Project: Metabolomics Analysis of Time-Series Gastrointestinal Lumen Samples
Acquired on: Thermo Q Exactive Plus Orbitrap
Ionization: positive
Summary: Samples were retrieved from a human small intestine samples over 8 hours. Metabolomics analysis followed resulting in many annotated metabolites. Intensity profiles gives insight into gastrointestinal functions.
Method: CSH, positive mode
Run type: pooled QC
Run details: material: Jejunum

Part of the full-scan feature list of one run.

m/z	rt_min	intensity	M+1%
277.2174	0.76	2.4e5	-
568.3273	0.76	2.3e5	-
279.2332	0.76	2.1e5	-
381.2647	0.76	1.9e5	-
430.3183	0.76	1.8e5	-
464.3394	0.76	1.7e5	-
149.1331	0.76	1.7e5	-
410.2916	0.76	1.7e5	-
380.2810	0.76	1.5e5	-
191.1802	0.77	9.7e5	-
135.1174	0.77	5.2e5	-
298.2754	0.77	4.2e5	-
293.2110	0.77	2.4e5	-
209.1910	0.77	2.4e5	-
280.2648	0.77	2.2e5	-
302.1415	0.77	2.0e5	-
343.3333	0.77	1.5e5	-
350.8940	0.79	1.4e5	-
220.9353	0.80	3.1e5	-
196.1599	0.80	1.4e5	-
214.1483	0.81	4.6e5	-
356.9109	0.81	1.8e5	-
278.8944	0.81	1.6e5	-
478.2946	0.82	2.4e5	-
196.1804	0.83	1.5e5	-
214.0316	0.84	4.8e5	11
288.2910	0.84	1.6e5	-
135.1021	0.85	4.8e5	-
332.2808	0.85	2.3e5	23
699.3591	0.85	2.3e5	47
694.4038	0.86	6.5e5	36
360.3124	0.86	3.4e5	25
191.1801	0.86	1.5e5	-
376.3072	0.87	2.3e5	29
353.2700	0.87	1.7e5	-
135.1021	0.88	5.0e5	-
416.3177	0.88	1.9e5	26
434.3282	0.88	1.4e5	-
298.2753	0.89	3.8e5	18
198.1775	0.90	2.4e5	-
